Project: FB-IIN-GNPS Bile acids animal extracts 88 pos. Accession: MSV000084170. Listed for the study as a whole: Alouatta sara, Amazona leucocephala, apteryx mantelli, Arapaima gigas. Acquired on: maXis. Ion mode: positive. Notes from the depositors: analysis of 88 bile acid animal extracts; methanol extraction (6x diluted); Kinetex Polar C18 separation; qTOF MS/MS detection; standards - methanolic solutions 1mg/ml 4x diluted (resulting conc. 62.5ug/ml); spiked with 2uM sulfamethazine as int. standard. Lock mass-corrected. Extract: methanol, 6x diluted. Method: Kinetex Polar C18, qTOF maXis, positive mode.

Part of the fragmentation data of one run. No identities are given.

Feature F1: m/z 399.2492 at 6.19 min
133.9704(100.0),
115.9591(33.9),
247.9312(29.1),
151.9792(26.7),
131.9745(14.1),
331.9493(12.3),
353.9590(11.6),
373.9590(10.7),
290.9251(10.4),
351.9569(10.3),
267.9404(9.9),
393.9659(9.2),
309.9512(9.1),
333.9518(9.1)

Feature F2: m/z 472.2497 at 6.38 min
431.2231(100.0),
467.2451(81.6),
413.2146(58.6),
449.2362(51.5),
450.2360(28.8),
411.1935(27.6),
468.2494(26.7),
432.2212(25.3),
415.1978(15.7),
429.1752(13.4),
430.2144(12.7),
429.2119(11.8),
409.1837(11.5),
414.2214(10.8)

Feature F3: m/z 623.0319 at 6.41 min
540.0063(100.0),
623.0323(90.8),
477.9897(35.8),
558.0150(31.3),
475.9932(23.3),
393.9703(20.4),
455.9890(19.3),
415.9741(13.9),
413.9764(12.8),
541.0062(12.6),
331.9551(11.2),
351.9606(9.3),
289.9437(6.8),
353.9556(5.5)

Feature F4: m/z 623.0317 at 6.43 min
540.0062(100.0),
623.0336(90.4),
477.9892(34.9),
558.0162(33.5),
475.9941(25.3),
393.9701(22.8),
455.9883(18.7),
413.9764(14.6),
415.9733(12.7),
331.9540(12.1),
541.0088(11.7),
351.9596(6.9),
457.9840(6.6),
289.9449(6.1)

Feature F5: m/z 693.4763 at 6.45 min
693.4771(100.0),
602.0234(3.8),
622.0302(2.8),
134.0881(1.9),
540.0162(1.8),
181.0125(1.1),
382.3243(1.1),
545.1462(0.9),
416.9857(0.9)

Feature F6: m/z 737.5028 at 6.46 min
737.5035(100.0),
184.0714(6.6),
398.1951(4.3)

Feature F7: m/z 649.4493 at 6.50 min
649.4517(100.0),
210.6170(4.0),
478.1950(2.7)

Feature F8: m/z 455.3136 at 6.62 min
455.3098(100.0),
407.2405(6.2),
407.1443(6.1),
396.3744(5.9),
329.1801(5.8),
202.8989(5.7),
140.0700(5.3),
173.1414(5.3),
323.0726(5.3)

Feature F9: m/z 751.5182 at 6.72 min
751.5164(100.0),
184.0776(3.9),
729.9368(2.4),
602.0264(1.9),
747.9390(1.4),
133.9681(1.2),
709.9444(1.2),
711.9119(1.2),
185.0795(1.1),
571.5150(1.1),
210.0350(1.0),
450.9841(1.0),
111.1158(1.0),
267.1388(1.0)

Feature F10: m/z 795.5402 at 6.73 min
795.5454(100.0),
729.9377(21.4),
711.9322(18.7),
602.0273(18.2),
730.9458(10.9),
731.9304(8.7),
747.9595(7.5),
540.0135(6.0),
622.0283(5.9),
221.1389(5.8),
133.0864(5.3),
582.0300(4.9),
713.9212(4.8),
455.9790(4.7)

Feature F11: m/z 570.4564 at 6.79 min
133.0857(100.0),
371.2252(65.0),
177.1110(36.2),
327.2005(14.4),
283.1773(9.8),
221.1365(8.6),
531.2550(6.8),
372.2255(6.1),
134.0875(4.4)

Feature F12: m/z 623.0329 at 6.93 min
540.0057(100.0),
623.0321(92.9),
477.9894(35.7),
558.0167(33.3),
475.9938(23.9),
393.9706(23.5),
455.9880(17.6),
413.9749(14.3),
415.9727(13.5),
541.0070(12.6),
331.9532(10.3),
351.9593(7.4),
289.9425(7.2),
457.9832(6.2)

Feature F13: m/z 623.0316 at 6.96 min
623.0314(100.0),
540.0056(98.1),
477.9907(38.5),
558.0162(32.3),
393.9713(21.8),
455.9861(21.2),
475.9929(20.2),
415.9723(13.0),
413.9757(12.6),
331.9540(12.3),
541.0091(11.0),
351.9609(7.1),
289.9426(6.7),
457.9850(6.7)

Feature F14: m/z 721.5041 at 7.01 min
721.5045(100.0),
184.0710(11.1),
233.1320(1.9),
623.0184(1.7)

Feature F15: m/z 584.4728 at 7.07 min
133.0860(100.0),
371.2313(65.8),
177.1104(36.1),
372.2335(17.2),
558.0184(15.2),
134.0883(13.6),
221.1405(13.4),
178.1162(12.4),
283.1787(11.5),
327.2044(11.3),
131.0730(8.1),
182.9496(7.9),
328.2052(7.9),
207.1020(7.4)

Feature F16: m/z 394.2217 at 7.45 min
347.1877(100.0),
327.1606(48.7),
329.1782(41.0),
365.2019(23.9),
311.1696(23.5),
189.0043(21.6),
325.1475(18.1),
348.1902(17.1),
307.1317(16.9),
328.1658(15.0),
309.1504(11.0),
185.0086(10.0),
269.0793(10.0),
308.1358(9.9)

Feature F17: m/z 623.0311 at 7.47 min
540.0059(100.0),
623.0325(94.7),
477.9889(35.5),
558.0162(33.8),
475.9957(23.8),
393.9709(22.2),
455.9871(19.1),
415.9729(13.2),
331.9536(12.5),
541.0086(12.4),
413.9773(10.7),
351.9607(7.7),
289.9435(6.4),
457.9829(6.0)

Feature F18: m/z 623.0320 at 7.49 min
540.0061(100.0),
623.0320(100.0),
477.9883(39.8),
558.0162(35.9),
393.9708(22.5),
455.9863(22.5),
475.9942(22.1),
413.9768(14.4),
415.9731(13.2),
331.9544(11.9),
541.0112(10.8),
351.9603(8.5),
457.9832(5.9),
353.9546(5.6)

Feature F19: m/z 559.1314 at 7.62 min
559.1293(100.0),
301.0628(12.8),
225.0521(10.6),
299.0564(8.5),
223.0650(8.4),
300.0572(7.4),
224.0661(6.8),
227.0459(5.9),
166.9975(4.2),
287.0034(4.2),
201.0048(4.0),
154.9874(3.8),
226.0493(3.7),
357.0728(3.7)

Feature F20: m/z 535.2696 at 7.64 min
535.2708(100.0),
285.0083(13.4),
463.2940(8.0),
375.2131(7.4),
186.9454(7.3),
300.0549(7.2),
376.2245(6.6),
299.0618(6.3),
355.0670(5.8),
177.1301(5.7),
399.1367(5.4),
104.1092(5.3),
337.1694(5.3),
357.2127(5.3)

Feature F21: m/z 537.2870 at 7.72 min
537.2864(100.0),
509.2906(14.3),
535.2655(7.1),
282.2770(6.4),
508.2453(5.9),
437.2630(5.6),
435.2159(3.7),
438.2902(2.7),
479.2482(2.6),
510.2996(2.5),
256.2659(2.4),
436.2173(2.0),
447.2095(1.8),
507.2744(1.8)

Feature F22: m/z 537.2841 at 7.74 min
537.2844(100.0),
282.2749(18.1),
509.2890(11.1),
449.2387(10.9),
535.2833(10.9),
256.2637(6.8),
465.2991(6.0),
283.2801(5.9),
436.2682(5.9),
264.1362(5.1),
383.7306(5.1),
254.2062(4.7),
223.0622(4.6),
284.2914(4.5)

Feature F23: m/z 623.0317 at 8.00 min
540.0066(100.0),
623.0321(94.9),
477.9878(41.6),
558.0166(34.2),
393.9691(25.5),
475.9942(23.2),
455.9893(23.0),
415.9724(15.8),
413.9760(14.7),
331.9539(13.8),
541.0109(13.5),
351.9586(8.7),
289.9436(8.1),
353.9557(6.2)

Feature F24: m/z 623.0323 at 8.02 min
540.0062(100.0),
623.0327(99.4),
477.9886(39.4),
558.0151(31.7),
455.9876(23.3),
475.9943(22.8),
393.9706(22.7),
415.9730(15.0),
413.9774(14.3),
331.9527(12.7),
541.0081(11.3),
351.9601(9.2),
289.9440(7.6),
457.9814(6.0)

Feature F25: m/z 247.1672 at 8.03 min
124.0879(100.0),
148.0891(12.5),
149.0899(10.1),
107.0609(8.8),
125.0884(8.3),
165.1121(5.8),
108.0468(5.5)

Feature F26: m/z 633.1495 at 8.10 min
633.1512(100.0),
357.0685(22.8),
225.0595(13.8),
358.0775(13.0),
299.0609(12.9),
301.0576(11.1),
225.0381(10.1),
224.0629(10.0),
223.0611(9.7),
356.0680(9.3),
355.0716(8.9),
286.0143(7.5),
285.0092(6.1),
300.0612(5.7)

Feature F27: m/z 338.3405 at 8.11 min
256.2614(100.0),
184.0755(87.4),
134.0974(51.2),
267.1966(45.0),
266.1830(23.2),
264.2664(22.4),
336.1923(15.1),
327.9124(14.8),
148.1090(14.3),
238.2617(14.0),
282.2246(12.9),
149.1394(12.7),
213.8569(11.1)

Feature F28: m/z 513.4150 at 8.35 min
513.4136(100.0),
256.2640(23.5),
283.2639(16.9),
284.2618(12.3),
511.3253(6.8),
511.2995(6.2),
223.1548(5.8),
117.0931(5.1)

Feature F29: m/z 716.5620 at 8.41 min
264.2681(100.0),
252.2704(35.4),
184.0727(29.8),
518.4872(28.3),
282.2784(17.7),
506.5027(14.4),
265.2603(12.0),
520.4964(9.7),
272.2594(9.2),
224.2373(8.3),
236.2321(7.9),
519.4986(7.6),
135.1102(7.2),
250.2502(7.0)

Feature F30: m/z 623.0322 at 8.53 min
540.0061(100.0),
623.0320(87.5),
477.9887(39.2),
558.0177(30.0),
475.9936(23.7),
393.9710(23.6),
455.9883(18.9),
413.9771(16.4),
415.9722(13.6),
331.9544(12.5),
541.0096(10.7),
351.9610(8.6),
457.9825(6.8),
289.9435(6.1)
